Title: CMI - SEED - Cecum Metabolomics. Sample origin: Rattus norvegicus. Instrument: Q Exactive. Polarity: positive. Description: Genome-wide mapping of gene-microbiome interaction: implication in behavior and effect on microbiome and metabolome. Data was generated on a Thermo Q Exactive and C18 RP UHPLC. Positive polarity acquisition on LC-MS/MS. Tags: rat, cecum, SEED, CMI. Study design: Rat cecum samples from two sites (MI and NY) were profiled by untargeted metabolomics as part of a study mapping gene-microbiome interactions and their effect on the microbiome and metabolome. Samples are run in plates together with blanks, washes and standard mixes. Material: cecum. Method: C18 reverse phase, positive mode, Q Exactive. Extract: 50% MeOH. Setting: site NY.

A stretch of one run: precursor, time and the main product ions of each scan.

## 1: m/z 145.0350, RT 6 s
84.9598 [16.28]; 97.0075 [6.63]; 102.9703 [3.70]; 121.9659 [10.82]; 122.0191 [100.00]

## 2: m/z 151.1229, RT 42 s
110.0600 [3.79]; 134.0587 [1.70]; 151.1227 [100.00]

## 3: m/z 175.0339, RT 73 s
58.0877 [2.07]; 90.1153 [2.19]; 132.0806 [2.94]; 146.0597 [100.00]; 147.0639 [16.91]; 151.9370 [3.56]; 175.0347 [16.85]

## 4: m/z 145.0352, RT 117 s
84.9597 [12.60]; 97.0076 [5.54]; 121.9658 [10.70]; 122.0191 [100.00]

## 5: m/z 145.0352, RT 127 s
84.9596 [12.19]; 97.0074 [6.27]; 104.0089 [3.29]; 121.9659 [10.37]; 122.0190 [100.00]

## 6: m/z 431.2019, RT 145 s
86.0967 [8.53]; 95.0493 [7.06]; 110.0596 [19.35]; 111.9502 [6.87]; 136.0761 [8.09]; 180.1007 [7.11]; 319.9455 [6.30]; 371.1820 [16.11]; 431.2021 [100.00]

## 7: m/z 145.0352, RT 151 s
62.9294 [2.19]; 84.9597 [9.21]; 97.0073 [6.95]; 103.0541 [2.09]; 104.0086 [2.58]; 121.9660 [15.05]; 122.0190 [100.00]; 145.0350 [2.15]

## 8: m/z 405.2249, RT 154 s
86.0957 [1.66]; 149.1489 [1.65]; 328.3581 [1.82]; 366.7256 [1.96]; 387.2141 [12.73]; 405.2239 [100.00]

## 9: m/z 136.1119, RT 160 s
55.0546 [8.83]; 67.0544 [31.90]; 69.0701 [6.31]; 79.0543 [67.67]; 80.0576 [8.13]; 81.0699 [25.64]; 91.0541 [11.25]; 93.0698 [100.00]; 94.0730 [13.83]; 107.0853 [78.05]; 108.0886 [13.34]; 121.0883 [5.72]; 122.0362 [5.51]; 136.1118 [94.44]

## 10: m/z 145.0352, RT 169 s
62.9294 [3.28]; 78.9972 [2.34]; 84.9596 [6.74]; 97.0075 [7.48]; 104.0087 [2.64]; 117.0694 [2.47]; 121.9660 [18.36]; 122.0190 [100.00]; 123.0221 [2.36]

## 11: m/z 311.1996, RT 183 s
119.1029 [6.75]; 120.0807 [8.25]; 133.1023 [7.35]; 157.1006 [9.83]; 220.2009 [6.85]; 251.1798 [12.73]; 283.2064 [7.23]; 311.2011 [100.00]

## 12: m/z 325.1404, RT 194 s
146.0575 [12.07]; 202.0836 [70.36]; 249.0637 [7.15]; 261.0412 [100.00]; 262.0447 [5.71]

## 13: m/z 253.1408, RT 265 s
55.1120 [3.65]; 172.3055 [4.14]; 253.1409 [100.00]

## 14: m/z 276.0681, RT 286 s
67.0915 [5.86]; 103.9557 [4.68]; 134.8525 [5.54]; 147.1171 [9.28]; 173.0605 [10.80]; 202.0322 [8.76]; 218.0273 [12.01]; 246.0213 [13.05]; 258.0600 [6.17]; 261.0474 [8.44]; 276.0681 [100.00]

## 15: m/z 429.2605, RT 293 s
338.2686 [4.20]; 429.2602 [100.00]

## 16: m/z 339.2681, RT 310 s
67.0547 [3.83]; 81.0702 [5.75]; 95.0854 [4.24]; 119.0856 [4.79]; 123.1168 [4.21]; 159.1164 [4.41]; 173.1330 [3.81]; 180.1018 [6.11]; 213.1631 [5.22]; 251.1791 [4.48]; 265.1936 [6.95]; 321.2570 [47.46]; 322.2613 [13.46]; 339.2705 [100.00]

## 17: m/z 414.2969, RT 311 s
58.8919 [1.86]; 69.0033 [1.90]; 69.0926 [2.00]; 81.0700 [3.23]; 95.0853 [2.24]; 147.1168 [2.75]; 213.9361 [2.91]; 260.2128 [2.57]; 414.3005 [100.00]

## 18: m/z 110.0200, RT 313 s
67.0544 [11.06]; 72.9374 [2.63]; 77.9989 [13.64]; 81.0699 [3.99]; 87.0040 [100.00]; 96.0093 [6.67]

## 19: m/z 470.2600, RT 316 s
92.9078 [3.92]; 278.2980 [3.80]; 333.9884 [4.79]; 347.2058 [4.22]; 389.0334 [5.13]; 429.2304 [34.89]; 447.2402 [100.00]; 448.2451 [19.52]

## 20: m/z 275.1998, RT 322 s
70.0654 [11.85]; 88.0757 [20.39]; 95.0501 [9.28]; 95.0852 [20.42]; 121.0997 [10.20]; 125.8628 [9.46]; 133.1013 [16.38]; 145.1014 [12.36]; 147.1170 [13.34]; 253.1129 [10.84]; 275.1993 [100.00]

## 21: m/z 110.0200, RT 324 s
67.0545 [5.90]; 72.9371 [3.97]; 77.9987 [12.96]; 86.0063 [2.32]; 87.0040 [100.00]; 88.0045 [2.48]; 90.9475 [2.68]; 96.0091 [10.16]

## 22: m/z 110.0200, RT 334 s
67.0544 [5.53]; 69.0449 [2.74]; 72.9373 [3.59]; 77.9988 [14.01]; 87.0040 [100.00]; 88.0042 [2.45]; 96.0091 [8.92]

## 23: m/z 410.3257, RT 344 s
56.7419 [17.05]; 61.3981 [16.58]; 61.8404 [17.82]; 96.5003 [22.24]; 121.4995 [22.51]; 314.4270 [23.46]; 335.1447 [34.69]; 357.2779 [100.00]; 410.3232 [89.99]

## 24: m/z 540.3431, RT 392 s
61.9451 [2.70]; 159.1082 [3.37]; 211.1928 [3.68]; 300.3462 [3.88]; 496.3186 [15.64]; 522.3255 [4.93]; 540.3433 [100.00]

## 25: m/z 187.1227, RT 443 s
61.0478 [3.48]; 88.0215 [27.98]; 122.9646 [19.63]; 187.1227 [100.00]

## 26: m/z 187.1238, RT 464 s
88.0217 [15.10]; 122.9644 [10.58]; 127.1646 [2.39]; 187.1226 [100.00]

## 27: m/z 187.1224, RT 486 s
83.0855 [2.55]; 88.0214 [20.03]; 98.8572 [2.14]; 122.9644 [11.25]; 145.9804 [3.46]; 187.1225 [100.00]

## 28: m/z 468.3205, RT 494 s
130.8362 [5.58]; 170.9137 [6.36]; 173.0573 [6.64]; 183.1337 [7.12]; 211.1057 [7.50]; 319.2610 [10.96]; 468.3185 [100.00]

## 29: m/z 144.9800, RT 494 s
62.9294 [19.58]; 103.9553 [12.93]; 120.9648 [2.20]; 121.9660 [100.00]; 144.9821 [3.99]

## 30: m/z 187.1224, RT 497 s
69.0549 [1.52]; 74.0823 [1.61]; 80.0042 [1.94]; 83.0849 [1.76]; 86.8690 [1.99]; 88.0215 [18.20]; 88.9389 [1.59]; 109.8756 [1.84]; 110.8907 [2.05]; 121.9205 [1.91]; 122.9641 [11.05]; 145.9807 [2.42]; 154.9541 [1.84]; 187.1225 [100.00]

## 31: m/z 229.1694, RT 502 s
228.1746 [18.55]; 228.2312 [14.12]; 229.1459 [10.28]; 229.1696 [100.00]

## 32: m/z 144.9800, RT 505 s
62.9294 [17.75]; 103.9555 [13.17]; 121.9660 [100.00]; 144.9819 [4.91]

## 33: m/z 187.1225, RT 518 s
61.0191 [1.09]; 76.8942 [1.22]; 78.9001 [1.25]; 83.0854 [1.66]; 88.0216 [10.99]; 106.8780 [1.26]; 122.9641 [7.19]; 145.9801 [2.19]; 187.1225 [100.00]

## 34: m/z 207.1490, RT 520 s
115.9639 [100.00]; 133.9744 [28.96]; 148.1120 [9.45]; 156.9899 [2.08]; 162.1273 [2.01]; 165.1131 [2.36]; 165.9910 [6.95]; 184.0015 [7.78]; 207.1490 [29.61]

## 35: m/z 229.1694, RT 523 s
61.0838 [1.65]; 229.1695 [100.00]

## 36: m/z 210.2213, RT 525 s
117.9597 [8.57]; 118.9596 [6.76]; 119.9572 [9.74]; 124.1358 [7.31]; 128.0057 [6.67]; 128.9504 [100.00]; 146.9611 [71.97]; 210.2213 [88.28]

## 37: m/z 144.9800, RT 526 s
62.9294 [18.97]; 103.9554 [12.83]; 121.9660 [100.00]; 144.9819 [3.88]

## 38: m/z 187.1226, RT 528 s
60.0177 [0.84]; 83.0852 [1.28]; 84.9907 [0.98]; 88.0213 [7.01]; 122.9641 [6.34]; 172.0982 [1.14]; 187.1224 [100.00]

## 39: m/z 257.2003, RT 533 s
76.0373 [5.17]; 87.9770 [10.11]; 172.1352 [5.21]; 198.1286 [5.13]; 257.2004 [100.00]

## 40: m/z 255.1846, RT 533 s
183.1263 [5.58]; 255.1853 [100.00]

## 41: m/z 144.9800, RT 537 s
62.9293 [19.93]; 103.9553 [12.36]; 120.9648 [2.89]; 121.9659 [100.00]; 144.9819 [3.18]

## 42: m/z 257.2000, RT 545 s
87.9769 [7.54]; 91.9095 [4.48]; 135.9663 [4.24]; 173.9884 [9.22]; 257.2003 [100.00]

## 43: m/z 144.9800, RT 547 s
62.9294 [20.39]; 103.9554 [12.85]; 120.9645 [2.62]; 121.9660 [100.00]; 144.9820 [4.07]

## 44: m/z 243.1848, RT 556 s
68.9093 [3.82]; 98.0440 [4.54]; 101.8571 [3.96]; 145.9174 [4.27]; 218.9109 [4.24]; 243.1853 [100.00]

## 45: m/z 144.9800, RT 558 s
62.9294 [17.87]; 103.9554 [13.27]; 121.9660 [100.00]; 144.9819 [5.00]

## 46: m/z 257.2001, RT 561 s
164.0785 [5.52]; 203.9219 [5.16]; 247.0347 [5.23]; 248.9824 [4.43]; 257.2010 [100.00]

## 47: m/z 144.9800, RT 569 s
62.9293 [19.34]; 103.9554 [12.88]; 120.9647 [3.92]; 121.9659 [100.00]; 144.9814 [4.92]

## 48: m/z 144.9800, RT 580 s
62.9294 [19.08]; 103.9556 [13.06]; 120.9649 [7.47]; 121.9660 [100.00]; 144.9820 [4.10]

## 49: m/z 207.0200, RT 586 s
115.9639 [100.00]; 116.9716 [3.53]; 133.9743 [28.20]; 165.9900 [6.66]; 184.0012 [11.20]

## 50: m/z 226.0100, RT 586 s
51.9199 [77.12]; 55.0697 [75.15]; 56.0598 [77.87]; 70.9856 [92.21]; 131.0523 [98.43]; 177.8169 [100.00]

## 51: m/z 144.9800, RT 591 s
62.9294 [16.86]; 103.9555 [12.87]; 120.9649 [3.33]; 121.9660 [100.00]; 144.9817 [4.88]

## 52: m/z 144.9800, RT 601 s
62.9293 [17.48]; 103.9555 [13.38]; 120.9640 [2.71]; 121.9660 [100.00]; 144.9819 [4.43]

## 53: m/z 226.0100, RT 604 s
91.0538 [100.00]; 101.0226 [87.22]

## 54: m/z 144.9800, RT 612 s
62.9294 [16.86]; 103.9555 [11.74]; 121.9660 [100.00]; 144.9825 [3.21]

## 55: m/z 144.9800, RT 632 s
62.9294 [17.25]; 103.9554 [13.89]; 120.9646 [2.15]; 121.9660 [100.00]; 144.9823 [2.20]

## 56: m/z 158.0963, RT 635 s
52.9659 [2.65]; 90.9769 [3.58]; 102.0910 [13.39]; 115.9641 [3.96]; 117.9593 [3.97]; 158.0963 [100.00]

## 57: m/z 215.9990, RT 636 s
87.9770 [100.00]

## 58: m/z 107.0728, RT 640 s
51.2970 [10.61]; 54.4543 [10.47]; 58.5306 [10.98]; 61.0698 [10.06]; 73.4735 [11.55]; 77.7836 [13.16]; 101.5149 [15.97]; 107.0727 [100.00]

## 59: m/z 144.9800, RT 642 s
62.9294 [20.35]; 103.9554 [14.15]; 121.9660 [100.00]; 144.9820 [3.23]

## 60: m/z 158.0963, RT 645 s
90.9766 [18.26]; 102.0915 [6.04]; 104.0009 [2.70]; 108.9171 [3.35]; 117.9591 [3.67]; 122.1265 [2.94]; 158.0962 [100.00]

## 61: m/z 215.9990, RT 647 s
55.9760 [12.19]; 87.9770 [100.00]; 99.9192 [12.04]

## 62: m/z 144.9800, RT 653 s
62.9294 [17.31]; 103.9554 [12.74]; 121.9659 [100.00]; 144.9818 [5.91]

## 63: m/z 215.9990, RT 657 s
74.9081 [11.04]; 87.9769 [100.00]; 101.0111 [14.33]; 173.9891 [57.02]

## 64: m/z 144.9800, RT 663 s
62.9294 [21.83]; 103.9555 [12.41]; 120.9647 [2.03]; 121.9660 [100.00]; 144.9822 [4.46]

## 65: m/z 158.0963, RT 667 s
90.9766 [40.87]; 102.0915 [6.24]; 158.0962 [100.00]

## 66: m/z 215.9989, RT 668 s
87.9768 [100.00]; 160.1105 [13.36]; 173.9886 [46.74]

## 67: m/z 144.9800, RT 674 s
62.9294 [19.40]; 103.9555 [12.70]; 120.9651 [2.33]; 121.9660 [100.00]; 144.9822 [5.71]

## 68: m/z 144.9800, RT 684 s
62.9294 [18.44]; 103.9554 [12.39]; 121.9659 [100.00]; 144.9820 [3.77]

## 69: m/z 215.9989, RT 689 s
87.9480 [10.61]; 87.9770 [100.00]; 173.9888 [46.49]

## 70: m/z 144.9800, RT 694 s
62.9293 [19.32]; 103.9553 [11.94]; 121.9659 [100.00]; 144.9816 [3.77]

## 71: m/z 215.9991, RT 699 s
87.9770 [100.00]; 122.8427 [12.49]; 142.1132 [12.27]; 173.9883 [53.24]

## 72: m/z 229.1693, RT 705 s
63.0302 [1.18]; 70.0457 [1.17]; 131.1363 [1.57]; 148.0861 [5.86]; 157.0073 [1.38]; 200.1299 [1.66]; 211.1252 [10.63]; 221.0117 [1.36]; 229.1691 [100.00]

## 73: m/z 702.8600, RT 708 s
90.9765 [53.71]; 158.9639 [63.23]; 226.9513 [100.00]; 294.9390 [2.73]; 362.9265 [11.77]

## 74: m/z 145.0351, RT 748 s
78.9971 [2.36]; 84.9598 [10.54]; 97.0076 [6.74]; 104.0085 [3.43]; 121.9661 [10.13]; 122.0191 [100.00]; 126.9553 [3.56]; 145.0349 [2.20]
